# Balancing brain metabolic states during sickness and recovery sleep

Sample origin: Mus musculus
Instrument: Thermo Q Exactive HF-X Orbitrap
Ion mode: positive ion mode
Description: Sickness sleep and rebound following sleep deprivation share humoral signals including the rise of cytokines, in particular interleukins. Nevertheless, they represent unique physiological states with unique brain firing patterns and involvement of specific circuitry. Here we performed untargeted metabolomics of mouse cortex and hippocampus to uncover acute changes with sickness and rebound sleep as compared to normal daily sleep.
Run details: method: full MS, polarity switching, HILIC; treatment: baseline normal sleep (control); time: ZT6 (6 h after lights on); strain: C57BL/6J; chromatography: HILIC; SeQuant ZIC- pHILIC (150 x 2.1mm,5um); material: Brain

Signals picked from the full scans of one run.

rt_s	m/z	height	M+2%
6	194.0846	4.3e6	-
8	104.0706	6.0e6	-
20	128.1070	9.3e6	-
21	124.0870	8.8e6	-
21	104.0706	7.3e6	-
22	128.1071	8.6e6	-
23	194.0846	4.7e6	-
30	124.0870	9.1e6	-
36	194.0846	4.7e6	-
37	128.1069	9.1e6	-
39	114.0914	8.7e6	-
45	114.0913	9.5e6	-
45	104.0705	7.2e6	-
46	124.0869	9.7e6	-
48	104.0705	6.2e6	-
50	239.1388	5.0e6	-
52	124.0869	8.5e6	-
55	128.1069	9.5e6	-
58	194.0845	4.6e6	-
63	128.1069	9.3e6	-
77	194.0845	5.3e6	-
83	714.4679	6.0e8	12
83	473.1914	1.0e8	4
83	307.1284	3.6e7	-
83	529.2540	2.0e7	6
83	79.3838	1.8e7	-
83	585.3164	1.2e7	8
83	79.3845	1.1e7	-
83	107.0491	7.4e6	-
83	259.1689	7.2e6	-
83	637.3048	6.0e6	-
83	363.1909	5.9e6	-
83	178.6148	5.3e6	-
83	79.4960	5.0e6	-
83	178.6173	4.6e6	-
83	654.3312	4.1e6	-
83	746.4576	3.8e6	-
83	712.4522	3.7e6	-
85	730.4626	2.1e7	11
85	325.1391	1.0e7	-
85	391.2837	5.5e6	-
85	490.4013	3.9e6	-
86	149.0233	1.4e7	-
86	79.4952	7.5e6	-
86	120.0887	6.5e6	-
86	228.1957	6.0e6	-
86	742.6355	6.0e6	18
87	451.3178	9.8e7	3
87	199.0365	1.6e7	-
87	284.3018	9.4e6	-
87	399.2502	6.8e6	-
87	338.3414	5.5e6	-
88	301.3210	7.0e6	-
88	226.1800	6.8e6	-
88	98.9841	6.2e6	-
89	454.2907	1.1e7	-
89	760.5841	1.1e7	16
89	312.3257	8.1e6	-
89	415.1942	6.4e6	-
89	172.1331	4.2e6	-
89	118.0651	4.2e6	-
89	133.0647	3.8e6	-
89	415.1441	3.3e6	-
89	415.2778	3.3e6	-
89	345.2744	3.3e6	-
90	284.2945	2.1e9	2
90	341.3047	5.3e7	-
90	359.3152	4.6e7	-
90	135.0804	4.1e7	-
90	376.3418	4.0e7	2
90	71.0723	2.0e7	-
90	91.0542	2.0e7	-
90	107.0855	1.8e7	-
90	267.2679	9.0e6	-
90	355.2839	8.8e6	-
90	397.2007	7.1e6	-
90	103.8023	5.9e6	-
90	642.6023	5.5e6	-
90	313.1431	5.1e6	-
90	105.0699	5.0e6	-
90	846.4414	4.6e6	-
90	109.1012	4.2e6	-
90	313.2735	3.7e6	-
90	95.0855	3.4e6	-
90	565.5662	3.3e6	-
90	104.0620	3.3e6	-
90	381.2017	3.2e6	-
90	348.3105	3.2e6	-
91	415.2111	8.3e8	4
91	432.2377	3.8e8	4
91	567.5819	1.9e8	8
91	325.3210	5.5e7	3
91	281.1383	4.5e7	-
91	298.2738	3.5e7	-
91	159.0652	1.0e7	-
91	103.8012	7.9e6	-
91	295.1172	5.0e6	-
91	71.3231	3.9e6	-
91	108.0578	3.7e6	-
92	119.0855	1.5e8	-
92	236.1128	2.9e7	-
92	539.5506	2.8e7	6
92	71.0728	1.8e7	-
92	284.2573	8.4e6	-
92	285.2940	6.9e6	-
93	256.2633	1.6e8	1
93	282.2792	3.4e7	6
93	91.0542	1.6e7	-
93	284.2859	1.6e7	-
93	284.3314	1.0e7	-
93	284.3065	7.3e6	-
93	270.2789	5.2e6	-
93	297.2899	4.1e6	-
95	192.1149	8.3e6	-
95	300.2897	3.5e6	-
95	418.2198	3.2e6	-
96	268.1904	4.6e6	-
98	71.0730	1.2e7	-
98	220.1462	5.4e6	36
100	71.0723	1.5e7	-
102	302.1959	2.1e7	-
103	174.1488	5.1e7	-
103	128.1069	8.7e6	-
105	71.0730	7.1e6	-
106	119.0855	3.9e7	-
107	420.2587	6.0e6	-
108	216.1957	3.8e7	-
108	124.0869	2.3e7	-
108	239.1487	3.5e6	-
109	192.1594	3.9e8	-
109	193.1627	3.8e7	-
109	128.1069	2.5e7	-
109	247.1663	1.4e7	-
109	239.1388	8.8e6	-
109	132.1019	7.5e6	-
109	195.1225	4.8e6	-
109	156.1383	3.9e6	-
110	181.0259	3.4e7	-
110	125.0709	3.1e7	-
110	104.0705	2.8e7	-
110	114.0913	9.8e6	-
110	246.2062	8.0e6	-
111	171.1127	3.3e7	-
111	190.1073	3.0e7	-
111	198.0525	1.4e7	-
112	104.0705	3.4e7	-
112	194.0845	1.9e7	-
112	176.9712	3.4e6	-
116	212.0950	1.8e8	4
116	118.0862	1.5e7	-
116	210.1336	4.9e6	-
116	224.1279	3.5e6	-
119	104.0705	3.5e7	-
124	381.2970	1.0e7	3
125	285.2977	5.1e7	-
128	256.2632	1.9e7	-
136	104.0705	8.9e6	-
140	181.0260	2.9e7	-
140	198.0525	1.4e7	1
142	114.0913	8.6e6	-
142	222.0525	4.8e6	-
143	203.1835	5.0e6	-
146	128.1069	7.8e6	-
148	114.0913	8.5e6	-
153	128.1069	1.5e7	-
153	124.0869	1.1e7	-
154	246.2062	9.1e6	-
155	192.1594	1.8e7	-
155	128.1069	1.6e7	-
161	246.2062	1.2e7	-
161	203.1834	1.1e7	-
163	83.0603	6.8e6	-
165	114.0913	9.9e6	-
165	132.1018	4.8e6	-
165	74.0600	3.3e6	-
166	83.0603	7.8e6	-
167	126.1025	4.1e6	-
169	124.0869	5.0e7	-
169	246.2061	1.8e7	-
169	203.1833	1.8e7	-
169	98.0712	9.7e6	-
169	99.0552	3.6e6	-
169	122.0712	3.3e6	-
170	114.0913	9.0e6	-
170	102.0913	3.7e6	-
172	112.0869	6.7e6	-
173	246.2062	1.9e7	-
173	74.0600	3.5e6	-
175	124.0869	1.2e8	-
175	128.1069	2.5e7	-
175	239.1388	2.0e7	-
175	248.2218	1.5e7	-
175	83.0603	8.2e6	11
176	202.1799	3.1e9	1
176	102.0913	5.9e7	-
176	84.0807	8.8e6	-
176	123.1167	6.1e6	-
176	110.0712	5.1e6	-
176	361.0443	4.3e6	-
176	146.1175	3.6e6	-
